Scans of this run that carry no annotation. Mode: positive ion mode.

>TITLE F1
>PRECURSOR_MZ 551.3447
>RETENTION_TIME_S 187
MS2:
pico m/z 551.341, int. 999 | pico m/z 361.207, int. 59 | pico m/z 372.215, int. 44 | pico m/z 362.851, int. 39 | pico m/z 437.062, int. 39
pico m/z 472.838, int. 36 | pico m/z 328.993, int. 32 | pico m/z 373.880, int. 32 | pico m/z 424.862, int. 32 | pico m/z 460.936, int. 32
pico m/z 517.254, int. 32 | pico m/z 284.182, int. 29 | pico m/z 494.001, int. 29 | pico m/z 332.704, int. 28 | pico m/z 364.006, int. 27
pico m/z 400.950, int. 27 | pico m/z 544.753, int. 27 | pico m/z 387.886, int. 24 | pico m/z 437.152, int. 24 | pico m/z 549.326, int. 24
pico m/z 305.249, int. 22 | pico m/z 355.258, int. 21

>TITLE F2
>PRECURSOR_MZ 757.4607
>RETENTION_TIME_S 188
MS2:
pico m/z 757.459, int. 999 | pico m/z 522.256, int. 146 | pico m/z 590.753, int. 136 | pico m/z 282.905, int. 120 | pico m/z 754.973, int. 120
pico m/z 388.049, int. 117 | pico m/z 454.923, int. 111 | pico m/z 403.153, int. 105 | pico m/z 457.093, int. 98 | pico m/z 491.918, int. 89
pico m/z 518.825, int. 89 | pico m/z 526.719, int. 89 | pico m/z 712.705, int. 89 | pico m/z 304.145, int. 86 | pico m/z 749.098, int. 79
pico m/z 359.173, int. 76 | pico m/z 736.199, int. 76 | pico m/z 592.310, int. 70 | pico m/z 593.036, int. 70 | pico m/z 649.858, int. 67
pico m/z 666.810, int. 63 | pico m/z 750.034, int. 60

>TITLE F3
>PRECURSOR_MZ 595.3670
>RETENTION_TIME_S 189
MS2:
pico m/z 595.367, int. 999 | pico m/z 518.334, int. 72 | pico m/z 416.924, int. 58 | pico m/z 481.006, int. 57 | pico m/z 460.854, int. 51
pico m/z 350.926, int. 47 | pico m/z 486.955, int. 41 | pico m/z 153.013, int. 40 | pico m/z 421.308, int. 40 | pico m/z 524.995, int. 38
pico m/z 204.068, int. 37 | pico m/z 433.025, int. 37 | pico m/z 285.957, int. 34 | pico m/z 339.983, int. 34 | pico m/z 477.056, int. 34
pico m/z 586.298, int. 34 | pico m/z 328.953, int. 32 | pico m/z 518.932, int. 32 | pico m/z 405.014, int. 31 | pico m/z 548.919, int. 29

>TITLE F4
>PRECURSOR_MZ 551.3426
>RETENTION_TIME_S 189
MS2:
pico m/z 551.339, int. 999 | pico m/z 549.323, int. 111 | pico m/z 348.961, int. 75 | pico m/z 333.931, int. 64 | pico m/z 390.108, int. 60
pico m/z 362.842, int. 56 | pico m/z 191.103, int. 53 | pico m/z 361.912, int. 51 | pico m/z 310.915, int. 50 | pico m/z 464.039, int. 50
pico m/z 486.465, int. 50 | pico m/z 527.943, int. 48 | pico m/z 451.852, int. 47 | pico m/z 508.037, int. 44 | pico m/z 127.063, int. 42
pico m/z 509.205, int. 40 | pico m/z 468.438, int. 37 | pico m/z 372.151, int. 35 | pico m/z 428.090, int. 34 | pico m/z 153.019, int. 29
pico m/z 377.264, int. 28 | pico m/z 492.840, int. 28

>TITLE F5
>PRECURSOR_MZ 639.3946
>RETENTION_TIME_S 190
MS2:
pico m/z 639.391, int. 999 | pico m/z 544.024, int. 67 | pico m/z 430.301, int. 57 | pico m/z 498.770, int. 49 | pico m/z 571.829, int. 47
pico m/z 575.046, int. 46 | pico m/z 321.181, int. 44 | pico m/z 251.157, int. 42 | pico m/z 344.947, int. 42 | pico m/z 408.947, int. 39
pico m/z 418.787, int. 39 | pico m/z 444.754, int. 39 | pico m/z 476.860, int. 36 | pico m/z 479.112, int. 34 | pico m/z 396.904, int. 33
pico m/z 637.886, int. 33 | pico m/z 418.839, int. 31 | pico m/z 441.968, int. 29 | pico m/z 510.869, int. 28 | pico m/z 617.988, int. 28
pico m/z 637.338, int. 28 | pico m/z 172.205, int. 26

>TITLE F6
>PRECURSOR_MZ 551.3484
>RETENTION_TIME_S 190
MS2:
pico m/z 549.321, int. 999 | pico m/z 345.951, int. 586 | pico m/z 549.263, int. 471 | pico m/z 365.198, int. 394 | pico m/z 80.951, int. 365
pico m/z 434.882, int. 356 | pico m/z 488.795, int. 346 | pico m/z 122.037, int. 327 | pico m/z 365.015, int. 317 | pico m/z 509.081, int. 298
pico m/z 473.455, int. 288 | pico m/z 527.529, int. 288 | pico m/z 422.440, int. 279 | pico m/z 513.095, int. 269 | pico m/z 547.882, int. 269
pico m/z 297.947, int. 231 | pico m/z 338.911, int. 221 | pico m/z 450.747, int. 211 | pico m/z 375.245, int. 202 | pico m/z 507.040, int. 202
pico m/z 231.062, int. 192 | pico m/z 464.841, int. 163

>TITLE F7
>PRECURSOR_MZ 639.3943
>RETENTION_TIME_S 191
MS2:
pico m/z 639.390, int. 999 | pico m/z 548.821, int. 41 | pico m/z 385.020, int. 29 | pico m/z 504.006, int. 26 | pico m/z 636.442, int. 25
pico m/z 228.963, int. 24 | pico m/z 593.341, int. 24 | pico m/z 504.085, int. 23 | pico m/z 497.722, int. 21 | pico m/z 577.110, int. 21
pico m/z 623.114, int. 21 | pico m/z 440.880, int. 20 | pico m/z 308.916, int. 19 | pico m/z 446.255, int. 19 | pico m/z 595.077, int. 18
pico m/z 637.364, int. 18 | pico m/z 129.069, int. 17 | pico m/z 237.054, int. 17 | pico m/z 443.823, int. 17 | pico m/z 310.181, int. 15
pico m/z 637.792, int. 15 | pico m/z 271.200, int. 14

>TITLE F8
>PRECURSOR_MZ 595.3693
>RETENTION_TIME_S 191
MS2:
pico m/z 595.368, int. 999 | pico m/z 593.355, int. 171 | pico m/z 396.935, int. 42 | pico m/z 366.967, int. 41 | pico m/z 505.298, int. 40
pico m/z 592.355, int. 40 | pico m/z 551.328, int. 38 | pico m/z 532.755, int. 35 | pico m/z 255.111, int. 34 | pico m/z 139.090, int. 32
pico m/z 550.869, int. 32 | pico m/z 492.885, int. 29 | pico m/z 103.075, int. 27 | pico m/z 452.954, int. 25 | pico m/z 521.261, int. 25
pico m/z 440.722, int. 24 | pico m/z 557.074, int. 22 | pico m/z 391.217, int. 19

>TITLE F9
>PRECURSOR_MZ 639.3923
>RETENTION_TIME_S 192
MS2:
pico m/z 639.392, int. 999 | pico m/z 595.881, int. 53 | pico m/z 448.298, int. 39 | pico m/z 606.089, int. 34 | pico m/z 637.380, int. 34
pico m/z 430.888, int. 30 | pico m/z 549.837, int. 29 | pico m/z 251.099, int. 28 | pico m/z 384.962, int. 28 | pico m/z 388.833, int. 28
pico m/z 460.769, int. 26 | pico m/z 462.313, int. 26 | pico m/z 415.207, int. 24 | pico m/z 568.810, int. 24 | pico m/z 336.760, int. 23
pico m/z 554.854, int. 23 | pico m/z 625.360, int. 23 | pico m/z 327.086, int. 22 | pico m/z 487.769, int. 22 | pico m/z 531.251, int. 22
pico m/z 430.255, int. 20 | pico m/z 501.045, int. 20

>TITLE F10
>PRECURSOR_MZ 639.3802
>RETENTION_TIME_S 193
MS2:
pico m/z 639.388, int. 999 | pico m/z 637.376, int. 108 | pico m/z 336.839, int. 82 | pico m/z 606.636, int. 71 | pico m/z 216.925, int. 66
pico m/z 181.128, int. 62 | pico m/z 137.135, int. 53 | pico m/z 400.923, int. 53 | pico m/z 421.996, int. 53 | pico m/z 430.300, int. 50
pico m/z 437.150, int. 50 | pico m/z 516.845, int. 50 | pico m/z 458.855, int. 48 | pico m/z 266.125, int. 46 | pico m/z 575.180, int. 46
pico m/z 594.251, int. 44 | pico m/z 518.918, int. 43 | pico m/z 517.856, int. 41 | pico m/z 637.312, int. 41 | pico m/z 284.893, int. 39
pico m/z 288.890, int. 39 | pico m/z 310.921, int. 39

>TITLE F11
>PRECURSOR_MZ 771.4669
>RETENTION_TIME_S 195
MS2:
pico m/z 771.470, int. 999 | pico m/z 120.079, int. 85 | pico m/z 241.095, int. 85 | pico m/z 581.413, int. 85 | pico m/z 599.637, int. 84
pico m/z 725.677, int. 78 | pico m/z 605.172, int. 77 | pico m/z 495.910, int. 72 | pico m/z 740.552, int. 72 | pico m/z 753.015, int. 70
pico m/z 654.494, int. 65 | pico m/z 735.217, int. 61 | pico m/z 505.805, int. 60 | pico m/z 103.040, int. 59 | pico m/z 653.387, int. 59
pico m/z 747.411, int. 59 | pico m/z 228.127, int. 52 | pico m/z 294.908, int. 50 | pico m/z 407.244, int. 50 | pico m/z 636.832, int. 50
pico m/z 732.402, int. 50 | pico m/z 126.054, int. 48

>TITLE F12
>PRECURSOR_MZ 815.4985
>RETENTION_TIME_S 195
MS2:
pico m/z 815.498, int. 999 | pico m/z 120.082, int. 238 | pico m/z 621.288, int. 201 | pico m/z 373.207, int. 199 | pico m/z 812.279, int. 182
pico m/z 804.821, int. 176 | pico m/z 649.038, int. 165 | pico m/z 84.045, int. 145 | pico m/z 770.887, int. 142 | pico m/z 735.382, int. 139
pico m/z 159.091, int. 133 | pico m/z 249.131, int. 122 | pico m/z 675.928, int. 122 | pico m/z 682.629, int. 122 | pico m/z 317.152, int. 119
pico m/z 639.492, int. 114 | pico m/z 758.405, int. 114 | pico m/z 772.456, int. 114 | pico m/z 299.133, int. 111 | pico m/z 656.399, int. 111
pico m/z 733.549, int. 111 | pico m/z 130.062, int. 108

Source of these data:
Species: Homo sapiens
MS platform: maXis
Preparation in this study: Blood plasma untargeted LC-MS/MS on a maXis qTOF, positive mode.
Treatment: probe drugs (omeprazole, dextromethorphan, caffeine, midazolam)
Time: 360 min after dosing
Method: LC-MS/MS positive mode maXis
Material: blood plasma
Clinical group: before antibiotics
Dataset: INN - Drug Metabolism Blood
Tags: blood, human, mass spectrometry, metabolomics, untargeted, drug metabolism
